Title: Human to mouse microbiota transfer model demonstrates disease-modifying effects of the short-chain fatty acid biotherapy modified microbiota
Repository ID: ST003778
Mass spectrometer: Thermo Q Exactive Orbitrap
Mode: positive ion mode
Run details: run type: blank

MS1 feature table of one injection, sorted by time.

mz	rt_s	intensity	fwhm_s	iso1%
186.9448	1087	2.9e5	50	-
374.8574	1087	1.6e5	31	-
398.3255	1087	1.1e5	7	-
498.3424	1087	8.7e4	16	-
292.9093	1088	1.5e5	25	-
212.1233	1088	1.1e5	8	-
240.1448	1088	1.1e5	140	-
117.0662	1088	9.5e4	138	-
144.1024	1088	8.6e4	25	-
340.3164	1088	1.6e5	10	-
173.0813	1088	1.2e5	8	-
348.2581	1088	9.4e4	32	-
199.1701	1088	9.1e4	15	-
228.1236	1089	1.2e5	20	-
200.1211	1090	2.3e5	18	-
173.1290	1090	1.4e5	19	-
227.1524	1090	9.0e4	14	-
117.0855	1091	2.8e5	49	-
100.1124	1091	2.1e5	209	-
226.9372	1091	1.6e5	37	-
202.0696	1091	1.3e5	46	-
198.0769	1091	9.4e4	9	-
434.8143	1092	9.5e4	31	-
296.9189	1092	8.8e4	47	-
453.2783	1093	1.3e5	25	-
472.3786	1093	1.3e5	175	-
384.8155	1093	1.1e5	31	-
250.0943	1094	4.5e5	97	-
340.1800	1094	1.5e5	7	-
145.9860	1094	1.5e5	23	-
212.0565	1094	1.4e5	6	-
215.1759	1094	1.2e5	80	-
274.9109	1094	1.2e5	38	-
260.9126	1094	1.1e5	37	-
263.9110	1094	1.0e5	25	-
142.1174	1094	8.9e4	65	-
114.0665	1094	8.7e4	18	-
234.9184	1095	2.6e5	42	-
212.1292	1095	2.5e5	6	-
702.4966	1095	1.0e5	66	-
576.7461	1095	9.6e4	9	-
318.9008	1095	9.6e4	35	-
250.1898	1095	9.5e4	26	-
340.3287	1096	2.8e5	6	-
340.2046	1096	1.6e5	23	-
212.0684	1096	1.5e5	7	-
220.9201	1096	1.2e5	44	-
226.1811	1096	1.1e5	96	-
326.8841	1096	8.8e4	16	-
168.9467	1098	3.5e5	44	-
166.0509	1098	2.3e5	101	-
368.8441	1098	1.0e5	41	-
319.1631	1100	1.1e5	67	-
195.0660	1100	9.6e4	40	-
98.0715	1100	8.8e4	43	-
340.1935	1101	2.2e5	8	-
227.1397	1101	1.1e5	10	-
212.0626	1102	1.6e5	4	-
476.7979	1102	1.0e5	42	-
340.2264	1103	3.0e5	76	-
212.0790	1103	2.1e5	28	-
340.3163	1104	1.7e5	39	-
392.2880	1104	1.1e5	176	-
263.9113	1104	9.3e4	25	-
163.1334	1104	8.7e4	39	-
370.8325	1105	9.1e4	16	-
212.1234	1106	1.2e5	10	-
268.1912	1106	1.2e5	33	-
113.0712	1106	1.0e5	37	-
180.0450	1107	2.6e5	172	-
320.8347	1107	1.5e5	38	-
227.1993	1107	1.0e5	12	-
187.1449	1107	9.5e4	15	-
340.3275	1109	2.7e5	7	-
212.1293	1109	2.2e5	7	-
340.7188	1109	1.4e5	172	-
212.0565	1109	1.4e5	7	-
285.7433	1110	2.0e5	33	-
340.2044	1110	1.5e5	8	-
343.1547	1110	9.9e4	118	-
92.0708	1111	8.7e4	56	-
352.2537	1112	1.5e5	42	-
462.8511	1112	9.7e4	4	-
313.1763	1112	9.4e4	77	-
270.8856	1113	2.5e5	106	-
413.2892	1113	2.4e5	6	-
281.9216	1113	8.7e4	38	-
180.8951	1114	2.9e5	61	-
286.8598	1114	1.4e5	32	-
132.9651	1114	1.1e5	129	-
165.0677	1114	9.8e4	12	-
220.8875	1115	2.0e5	81	-
211.1447	1115	9.8e4	105	-
326.8525	1115	9.4e4	55	-
122.5475	1116	1.6e5	15	-
360.1825	1116	8.7e4	22	-
88.0759	1117	1.9e5	286	-
322.8264	1117	1.3e5	39	-
340.8282	1118	3.3e5	41	-
340.2041	1118	1.4e5	9	-
453.2930	1118	8.7e4	27	-
254.1029	1118	8.6e4	28	-
338.8362	1119	9.6e4	45	-
186.1608	1119	8.7e4	66	-
453.2784	1120	1.5e5	45	-
227.1526	1120	9.6e4	34	-
129.1026	1120	9.0e4	91	-
254.8630	1121	1.2e5	102	-
244.0246	1122	9.7e4	31	-
128.1437	1123	3.2e5	58	-
380.8201	1123	1.0e5	54	-
142.1230	1123	1.0e5	84	-
518.7542	1123	9.3e4	22	-
172.1702	1123	8.5e4	39	-
426.8005	1125	1.1e5	34	-
158.0971	1125	9.5e4	104	-
202.9980	1126	2.0e5	43	-
212.0790	1126	1.7e5	15	-
341.8619	1126	1.6e5	39	-
340.8053	1126	1.4e5	6	-
540.7380	1126	1.1e5	23	-
227.1994	1126	1.1e5	19	-
240.9572	1127	3.1e5	54	-
260.0018	1127	2.2e5	37	-
420.7843	1127	1.8e5	23	-
212.0623	1127	1.7e5	25	-
223.9457	1127	1.6e5	74	-
257.9332	1127	1.3e5	26	-
302.5659	1127	1.1e5	13	-
382.8383	1128	2.0e5	23	-
158.9130	1128	1.4e5	45	-
346.8448	1128	1.4e5	45	-
102.0341	1128	1.3e5	20	-
398.8049	1128	1.2e5	27	-
240.9065	1128	1.1e5	24	-
187.1448	1129	1.1e5	25	-
325.8845	1129	8.9e4	19	-
446.7920	1129	8.6e4	18	-
198.8968	1130	3.5e5	71	-
340.2264	1130	2.7e5	19	-
199.9308	1130	2.6e5	48	-
297.8984	1130	2.1e5	28	-
319.8799	1130	1.9e5	32	-
217.9413	1130	1.7e5	37	-
177.9488	1130	1.5e5	26	-
294.2051	1130	1.1e5	10	-
142.0510	1130	9.5e4	22	-
239.9231	1131	2.7e5	82	-
236.9860	1131	1.7e5	33	-
278.8630	1131	1.6e5	26	-
324.8497	1131	1.0e5	26	-
247.1263	1131	9.8e4	6	-
340.3275	1132	2.4e5	6	-
212.1289	1132	2.4e5	7	-
292.9427	1132	1.3e5	28	-
404.8186	1132	1.1e5	28	-
356.8012	1132	9.3e4	38	-
306.8522	1133	2.2e5	38	-
224.9797	1133	1.9e5	48	-
442.7688	1133	1.3e5	34	-
401.2489	1133	8.6e4	7	-
339.8703	1136	1.2e5	80	-
212.1354	1136	1.1e5	26	-
195.9595	1136	1.0e5	31	-
152.0710	1137	1.0e5	122	-
222.1366	1137	8.9e4	13	-
340.3036	1138	3.1e5	25	-
176.0924	1138	8.6e4	19	-
222.9116	1139	1.7e5	86	-
357.2836	1139	9.6e4	44	-
173.0813	1140	9.5e4	52	-
238.8891	1143	3.2e5	155	-
199.1450	1144	8.5e4	22	-
264.8683	1145	9.0e4	72	-
304.8606	1147	3.5e5	143	-
316.1887	1148	9.2e4	27	-
158.1737	1151	4.4e5	166	-
456.3526	1151	1.2e5	21	-
370.8326	1152	1.1e5	45	-
227.1395	1152	1.0e5	15	-
160.1813	1153	8.9e4	26	-
150.0272	1154	1.3e5	155	-
410.8252	1156	1.3e5	107	-
288.8834	1157	1.3e5	39	-
240.1097	1158	1.3e5	22	-
250.1896	1158	9.7e4	29	-
312.2183	1158	8.9e4	13	-
168.9466	1159	3.6e5	123	-
142.1230	1159	9.7e4	104	-
340.3287	1162	2.6e5	19	-
340.2265	1162	2.5e5	8	-
92.0708	1162	1.1e5	48	-
378.1768	1162	9.1e4	42	-
104.1072	1162	8.7e4	23	-
310.8778	1163	1.6e5	106	-
307.2134	1163	1.2e5	34	-
149.1178	1163	1.0e5	120	-
277.7315	1164	1.2e5	44	-
159.0883	1164	9.7e4	27	-
250.8925	1165	1.0e5	53	-
413.7918	1166	1.7e5	18	-
134.0816	1166	8.9e4	12	-
167.1072	1166	8.8e4	7	-
140.0935	1167	2.5e5	57	-
227.1993	1167	1.0e5	94	-
302.8994	1167	9.4e4	8	-
340.2042	1169	2.4e5	40	-
202.0695	1169	1.4e5	60	-
199.1297	1169	1.1e5	13	-
296.9188	1169	9.4e4	84	-
157.1534	1169	9.2e4	11	-
145.9859	1169	8.9e4	42	-
302.5658	1170	9.1e4	34	-
336.2285	1170	8.6e4	88	-
340.1812	1171	2.6e5	10	-
212.0567	1171	1.9e5	12	-
212.0789	1171	1.5e5	23	-
188.0926	1171	9.2e4	14	-
299.7131	1171	8.9e4	8	-
470.7821	1171	8.7e4	55	-
348.2578	1171	8.5e4	32	-
340.1903	1172	2.9e5	17	41
212.0617	1172	2.2e5	15	-
180.1032	1172	1.0e5	16	-
133.0976	1172	9.3e4	11	-
202.1092	1173	2.0e5	79	-
340.8051	1173	1.4e5	7	-
404.8085	1174	1.1e5	23	-
462.8510	1174	1.0e5	52	-
340.3404	1175	2.1e5	15	-
226.9372	1175	1.8e5	127	-
344.8532	1175	1.4e5	92	-
212.1359	1175	1.4e5	26	-
370.8327	1175	9.3e4	9	-
227.1391	1175	8.7e4	15	-
158.1181	1175	8.5e4	35	-
235.1183	1176	1.3e5	54	-
123.0668	1177	9.9e4	62	-
407.2321	1177	9.0e4	79	-
453.2380	1177	8.7e4	8	-
340.2264	1177	2.7e5	24	-
476.7978	1177	1.2e5	42	-
234.9184	1178	2.5e5	114	-
340.3166	1178	1.9e5	35	-
184.9207	1178	1.5e5	73	-
341.2194	1178	1.4e5	84	-
238.1444	1178	1.3e5	25	-
212.1232	1178	1.1e5	12	-
334.8659	1178	1.1e5	29	-
254.1029	1178	1.0e5	76	-
333.1470	1178	8.7e4	43	-
340.2942	1179	2.5e5	11	-
362.2419	1179	1.6e5	40	-
204.0878	1179	1.4e5	21	-
159.0882	1179	9.9e4	13	-
308.8863	1180	2.0e5	117	-
302.8997	1180	1.1e5	11	-
340.0952	1180	8.7e4	37	-
294.2195	1181	2.8e5	140	-
453.2782	1181	1.6e5	51	-
166.1080	1181	9.3e4	35	-
307.2135	1183	1.7e5	29	-
682.5200	1183	8.6e4	18	-
144.1024	1184	8.9e4	25	-
132.0772	1185	1.3e5	54	-
86.0966	1185	9.2e4	196	-
122.5475	1185	8.9e4	12	-
600.4063	1186	2.1e5	83	-
395.2164	1187	2.8e5	157	23
111.0444	1187	1.3e5	222	-
227.1527	1187	1.0e5	26	-
462.3502	1188	1.9e5	61	-
203.9564	1188	1.8e5	145	-
342.2663	1188	1.5e5	45	-
100.0395	1188	1.4e5	119	-
348.2579	1188	1.1e5	8	-
340.1893	1189	3.1e5	14	34
212.0606	1189	2.2e5	12	-
302.5656	1189	1.3e5	17	-
293.1809	1189	9.1e4	10	-
140.1438	1189	8.9e4	79	-
157.1535	1190	9.1e4	13	-
201.1606	1192	1.5e5	114	-
212.0789	1193	1.7e5	29	-
374.8578	1193	1.5e5	81	-
372.2502	1193	1.4e5	96	-
129.0663	1193	1.1e5	57	-
306.8530	1193	8.9e4	29	-
340.3299	1196	1.8e5	11	-
147.0850	1196	1.1e5	21	-
292.9091	1197	1.4e5	103	-
181.1089	1197	1.1e5	80	-
702.4964	1198	1.1e5	96	-
370.8322	1198	1.0e5	32	-
340.3035	1200	3.3e5	58	-
162.1264	1200	1.2e5	9	-
213.1236	1200	1.0e5	67	-
156.6058	1200	9.4e4	19	-
340.2169	1201	3.3e5	328	-
300.7068	1201	1.9e5	84	-
186.9447	1202	3.7e5	269	-
212.1234	1202	1.3e5	7	-
148.0397	1202	1.2e5	141	-
255.1906	1203	1.2e5	148	-
474.8061	1203	9.6e4	21	-
163.1081	1203	8.6e4	58	-
274.9108	1204	1.1e5	87	-
340.2264	1205	2.8e5	50	-
453.2782	1207	1.2e5	31	-
576.7468	1207	8.6e4	13	-
173.0813	1208	9.7e4	100	-
111.0556	1208	8.6e4	23	-
186.0753	1210	1.6e5	121	-
239.1069	1211	2.0e5	421	-
318.9007	1211	1.1e5	88	-
202.1922	1213	3.6e5	318	-
434.8136	1213	1.6e5	109	-
280.8874	1213	9.5e4	17	-
212.1763	1214	1.4e5	58	-
187.1449	1214	1.1e5	67	-
158.1658	1215	3.4e5	399	-
158.0970	1215	9.6e4	42	-
188.1290	1216	2.1e5	281	-
132.0659	1216	1.4e5	188	-
246.2183	1216	1.1e5	60	-
359.2348	1217	2.2e5	130	-
275.1724	1217	1.6e5	171	-
338.8363	1217	1.0e5	138	-
355.2233	1218	1.8e5	85	-
310.1694	1218	1.5e5	39	-
129.0550	1218	9.0e4	42	-
303.9033	1219	1.8e5	155	-
340.3158	1220	1.4e5	19	-
340.1810	1220	1.1e5	16	-
120.9726	1222	2.9e5	338	-
212.1231	1222	1.2e5	17	-
314.2082	1222	8.7e4	10	-
115.1233	1223	2.0e5	110	-
151.6260	1223	1.6e5	31	-
256.2027	1223	1.1e5	88	-
282.1579	1224	1.6e5	101	-
334.8660	1224	1.0e5	87	-
228.1236	1224	9.9e4	36	-
168.1259	1224	8.6e4	23	-
359.7358	1225	1.3e5	72	-
310.0758	1229	1.2e5	28	-
92.0708	1229	9.8e4	92	-
472.3787	1229	9.6e4	52	-
476.3301	1230	1.6e5	77	-
299.7132	1230	9.5e4	51	-
149.1178	1230	9.2e4	25	-
100.1122	1230	1.5e5	24	-
224.9797	1230	9.5e4	117	-
340.3034	1231	2.7e5	27	-
212.0789	1231	2.0e5	28	-
152.1131	1232	1.3e5	81	-
143.0112	1232	1.1e5	115	-
227.1525	1232	8.7e4	10	-
340.2039	1233	1.3e5	8	-
136.0973	1233	9.0e4	115	-
185.1405	1234	1.5e5	55	-
117.0661	1234	9.4e4	64	-
175.1447	1235	2.4e5	56	-
348.2578	1235	9.9e4	45	-
134.0816	1236	8.6e4	57	-
181.0908	1237	8.7e4	80	-
104.1072	1240	3.3e5	24	-
212.0578	1240	2.0e5	4	-
368.8420	1240	1.8e5	69	-
273.2012	1240	1.6e5	111	-
212.1231	1240	1.1e5	8	-
184.9208	1240	9.4e4	53	-
282.6599	1240	9.2e4	13	-
224.1764	1241	3.4e5	167	-
156.6057	1241	1.2e5	6	-
170.0817	1241	8.9e4	23	-
613.4168	1242	8.8e4	48	-
220.9201	1244	2.5e5	427	-
118.0502	1246	1.0e5	133	-
212.0626	1247	1.2e5	6	-
340.1928	1247	1.2e5	6	-
364.5667	1247	1.0e5	23	-
212.1349	1247	9.6e4	7	-
340.3035	1249	2.4e5	33	-
340.3288	1249	1.7e5	15	-
212.1299	1249	1.7e5	11	-
103.1232	1250	1.8e5	231	-
398.2296	1250	1.7e5	12	-
326.8843	1250	1.4e5	155	-
453.2782	1250	1.2e5	13	-
476.7984	1250	9.2e4	12	-
216.1239	1250	8.6e4	15	-
260.0019	1250	8.6e4	70	-
124.0411	1251	3.7e5	409	-
318.2030	1251	1.6e5	100	-
348.2578	1251	1.2e5	10	-
102.1280	1251	9.0e4	119	-
149.1179	1251	8.6e4	16	-
391.1868	1252	1.0e5	24	-
251.1607	1253	3.1e5	178	-
